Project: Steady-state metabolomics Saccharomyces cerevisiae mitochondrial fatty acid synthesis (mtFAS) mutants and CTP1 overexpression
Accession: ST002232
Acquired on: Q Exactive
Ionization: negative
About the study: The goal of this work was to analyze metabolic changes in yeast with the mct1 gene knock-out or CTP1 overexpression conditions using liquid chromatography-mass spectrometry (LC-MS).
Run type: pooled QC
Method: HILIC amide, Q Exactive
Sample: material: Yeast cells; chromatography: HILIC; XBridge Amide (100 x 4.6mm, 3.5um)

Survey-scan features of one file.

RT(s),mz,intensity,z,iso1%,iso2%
751,73.029,3.5e6,-,-,-
751,363.091,2.7e6,-,-,-
751,95.014,2.1e6,-,-,-
751,247.043,1.9e6,-,-,-
751,83.014,1.1e6,-,-,-
751,129.020,1.0e6,-,-,-
751,183.028,1.7e6,1,9,-
751,153.017,7.2e6,-,-,-
751,127.002,3.4e6,-,-,-
752,825.163,1.0e6,-,-,-
752,497.182,5.1e6,1,24,6
753,461.068,2.8e6,1,14,-
753,441.091,2.7e6,-,-,-
753,299.015,1.6e6,-,-,-
753,341.025,3.2e6,-,-,-
753,190.973,1.5e6,-,-,-
753,71.016,1.1e6,-,-,-
753,116.929,3.9e6,-,-,-
754,588.262,1.2e6,1,27,-
754,208.983,1.0e6,-,-,-
754,459.045,9.5e5,1,23,-
754,175.061,2.1e6,-,-,-
754,200.955,1.1e6,-,-,-
754,691.211,1.2e6,1,27,-
755,559.045,3.6e6,1,15,-
755,178.973,3.0e6,-,-,-
755,237.028,2.7e6,-,-,-
755,168.991,1.8e6,-,-,-
755,511.107,1.7e6,1,21,-
755,216.919,9.4e5,-,-,-
755,601.139,4.4e6,1,23,7
756,111.009,9.7e5,-,-,-
756,205.035,5.0e6,1,9,-
756,187.025,1.2e6,-,-,-
756,166.975,4.2e6,1,4,-
757,378.981,2.0e6,-,-,-
757,257.114,1.6e6,-,-,-
757,275.125,3.3e6,1,13,-
758,358.948,6.6e6,1,15,2
758,216.928,2.7e6,-,-,-
758,111.009,1.1e6,-,-,-
758,198.918,3.0e6,-,-,-
758,266.900,1.9e6,1,13,-
758,176.890,9.5e5,-,-,-
758,322.044,4.0e6,-,-,-
759,179.885,2.0e6,1,13,-
759,284.911,1.1e6,1,12,-
759,174.947,1.1e6,-,-,-
760,184.986,3.7e6,1,4,2
760,197.895,1.6e6,-,-,-
761,158.926,1.4e6,-,-,-
761,289.033,3.1e6,-,-,-
762,439.075,1.1e6,-,-,-
762,194.947,2.9e6,-,-,-
763,401.016,1.0e6,-,-,-
764,604.070,5.8e6,1,20,6
765,194.928,1.3e6,-,-,-
765,196.886,1.0e6,-,-,-
766,98.956,2.5e6,-,-,-
766,357.000,1.6e6,-,-,-
767,519.052,6.3e6,1,14,5
767,111.009,5.3e6,-,-,-
767,138.980,1.2e6,-,-,-
767,199.001,2.8e6,1,6,-
767,721.098,1.1e6,1,24,-
768,230.530,1.5e6,-,-,-
768,623.122,1.2e6,-,-,-
769,84.801,1.8e6,-,-,-
769,661.159,1.6e6,1,23,-
769,645.186,1.6e6,1,34,-
769,571.149,1.4e6,-,-,-
769,525.143,1.2e6,-,-,-
769,585.166,3.3e6,1,26,-
769,462.066,2.0e6,-,-,-
769,587.124,9.5e5,-,-,-
769,125.792,2.5e6,-,-,-
770,368.059,2.3e6,-,-,-
770,113.025,2.0e6,-,-,-
770,482.614,1.0e6,-,-,-
771,341.109,5.1e6,-,-,-
771,650.215,1.0e6,-,-,-
771,120.013,2.2e6,-,-,-
771,427.025,2.1e6,-,-,-
771,579.178,1.1e6,-,-,-
771,531.157,1.1e6,-,-,-
771,743.186,2.9e6,1,38,-
771,239.016,3.7e6,-,-,-
771,125.792,3.0e6,-,-,-
771,636.198,1.7e6,-,-,-
771,111.927,1.3e6,-,-,-
771,631.171,9.9e5,-,-,-
772,566.191,2.1e6,-,-,-
772,552.175,1.7e6,-,-,-
772,502.787,1.3e6,-,-,-
772,604.090,1.2e6,-,-,-
772,89.023,1.2e6,-,-,-
772,658.231,2.3e6,-,-,-
772,621.097,1.9e6,-,-,-
772,503.537,1.2e6,-,-,-
772,221.066,6.8e6,1,11,-
